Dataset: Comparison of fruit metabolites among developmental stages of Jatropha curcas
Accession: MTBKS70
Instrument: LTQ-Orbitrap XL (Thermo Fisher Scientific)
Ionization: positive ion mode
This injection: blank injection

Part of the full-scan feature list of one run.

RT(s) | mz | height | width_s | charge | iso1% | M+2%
1963 | 102.091 | 2.4e6 | 19 | - | - | -
1974 | 191.164 | 1.6e5 | 15 | 1 | 13 | -
1974 | 214.180 | 9.0e4 | 22 | 1 | 17 | -
1976 | 102.091 | 2.5e6 | 9 | - | - | -
1983 | 102.091 | 2.3e6 | 8 | - | - | -
1987 | 102.091 | 2.7e6 | 11 | - | - | -
1987 | 171.149 | 2.8e5 | 30 | - | - | -
1993 | 102.034 | 8.8e4 | 229 | - | - | -
1995 | 102.091 | 2.2e6 | 9 | - | - | -
2000 | 235.175 | 8.4e4 | 34 | - | - | -
2010 | 235.186 | 8.9e4 | 41 | - | - | -
2010 | 235.175 | 8.4e4 | 47 | - | - | -
2015 | 102.091 | 2.5e6 | 21 | - | - | -
2023 | 288.290 | 9.9e4 | 11 | 1 | 18 | -
2025 | 102.091 | 2.5e6 | 9 | - | - | -
2025 | 244.263 | 9.4e4 | 9 | - | - | -
2040 | 102.091 | 2.2e6 | 8 | - | - | -
2041 | 304.285 | 2.2e5 | 11 | 1 | 16 | -
2045 | 102.091 | 2.6e6 | 15 | - | - | -
2045 | 436.254 | 2.8e5 | 68 | 1 | 9 | -
2045 | 337.274 | 1.7e5 | 70 | - | - | -
2051 | 452.277 | 3.4e5 | 62 | 1 | 23 | -
2051 | 417.240 | 2.5e5 | 66 | 1 | 22 | -
2051 | 227.125 | 1.1e5 | 13 | 1 | 14 | -
2053 | 435.251 | 1.2e6 | 70 | - | - | -
2053 | 205.143 | 3.7e5 | 13 | 1 | 13 | -
2053 | 222.170 | 8.8e4 | 11 | - | - | -
2055 | 457.232 | 1.0e5 | 72 | 1 | 28 | -
2064 | 235.185 | 9.0e4 | 98 | - | - | -
2066 | 102.091 | 2.1e6 | 10 | - | - | -
2070 | 102.091 | 2.3e6 | 8 | - | - | -
2079 | 102.091 | 2.2e6 | 8 | - | - | -
2083 | 102.091 | 2.2e6 | 8 | - | - | -
2087 | 102.091 | 2.6e6 | 7 | - | - | -
2087 | 235.175 | 9.1e4 | 64 | - | - | -
2091 | 102.091 | 2.2e6 | 7 | - | - | -
2091 | 230.248 | 1.8e5 | 13 | 1 | 16 | -
2094 | 102.091 | 2.4e6 | 15 | - | - | -
2104 | 235.186 | 9.4e4 | 32 | - | - | -
2106 | 235.177 | 1.1e5 | 9 | - | - | -
2109 | 223.064 | 1.7e5 | 13 | 1 | 6 | 13
2109 | 228.269 | 9.4e4 | 26 | - | - | -
2115 | 102.128 | 2.1e5 | 110 | - | - | -
2121 | 235.185 | 8.8e4 | 30 | - | - | -
2122 | 102.091 | 2.5e6 | 7 | - | - | -
2134 | 102.091 | 2.2e6 | 11 | - | - | -
2136 | 273.254 | 1.2e5 | 22 | 1 | 18 | -
2137 | 250.178 | 1.2e5 | 24 | 1 | 16 | -
2139 | 102.091 | 2.4e6 | 9 | - | - | -
2139 | 228.196 | 1.1e6 | 22 | 1 | 13 | 1
2143 | 102.091 | 2.0e6 | 7 | - | - | -
2148 | 102.091 | 2.4e6 | 21 | - | - | -
2152 | 102.091 | 2.2e6 | 9 | - | - | -
2171 | 280.248 | 7.1e5 | 21 | 1 | 14 | -
2173 | 249.206 | 7.1e6 | 19 | 1 | 14 | 1
2173 | 294.264 | 3.0e6 | 19 | 1 | 15 | 1
2173 | 271.188 | 2.3e6 | 19 | 1 | 13 | 1
2173 | 266.233 | 1.7e6 | 19 | 1 | 15 | 1
2173 | 287.162 | 4.1e5 | 19 | 1 | 15 | 7
2173 | 173.154 | 2.9e5 | 19 | 1 | 10 | -
2173 | 115.112 | 9.3e4 | 21 | - | - | -
2175 | 249.211 | 1.4e5 | 15 | 1 | 6 | 47
2177 | 102.128 | 1.8e5 | 36 | - | - | -
2181 | 102.091 | 2.5e6 | 26 | - | - | -
2206 | 253.065 | 1.4e5 | 12 | 1 | 19 | -
2206 | 235.185 | 8.8e4 | 75 | - | - | -
2208 | 253.067 | 1.8e5 | 14 | 1 | 15 | -
2208 | 253.105 | 1.6e5 | 12 | 1 | 17 | -
2208 | 253.103 | 1.1e5 | 7 | 1 | 25 | -
2208 | 254.082 | 1.0e5 | 10 | - | - | -
2208 | 253.062 | 8.4e4 | 9 | - | - | -
2208 | 253.110 | 8.3e4 | 14 | - | - | -
2210 | 253.086 | 8.8e7 | 12 | 1 | 17 | 1
2210 | 505.165 | 1.8e6 | 10 | 1 | 39 | 6
2211 | 253.081 | 8.1e5 | 9 | 1 | 20 | -
2211 | 254.094 | 2.5e5 | 14 | - | - | -
2211 | 253.070 | 1.0e5 | 17 | 1 | 26 | -
2211 | 527.147 | 8.7e4 | 14 | 1 | 34 | -
2213 | 102.091 | 1.9e6 | 18 | - | - | -
2213 | 253.097 | 2.4e5 | 14 | 1 | 17 | -
2213 | 253.072 | 2.3e5 | 14 | 1 | 14 | -
2213 | 253.101 | 1.5e5 | 11 | 1 | 18 | -
2222 | 102.091 | 2.5e6 | 9 | - | - | -
2222 | 767.503 | 1.3e5 | 12 | 1 | 39 | -
2227 | 102.091 | 2.1e6 | 7 | - | - | -
2232 | 102.091 | 2.5e6 | 9 | - | - | -
2234 | 452.277 | 8.4e4 | 49 | 1 | 20 | -
2238 | 102.091 | 2.3e6 | 15 | - | - | -
2241 | 417.240 | 1.1e5 | 60 | - | - | -
2252 | 102.091 | 2.6e6 | 7 | - | - | -
2258 | 102.091 | 2.4e6 | 22 | - | - | -
2258 | 465.261 | 1.6e5 | 30 | 1 | 24 | -
2260 | 483.272 | 1.3e5 | 30 | 1 | 30 | -
2269 | 496.340 | 9.9e4 | 32 | 1 | 21 | -
2273 | 235.185 | 8.8e4 | 41 | 1 | 20 | -
2275 | 235.175 | 9.9e4 | 63 | - | - | -
2282 | 102.091 | 2.2e6 | 13 | - | - | -
2286 | 102.091 | 2.2e6 | 6 | - | - | -
2291 | 102.091 | 2.3e6 | 9 | - | - | -
2299 | 102.091 | 2.0e6 | 6 | - | - | -
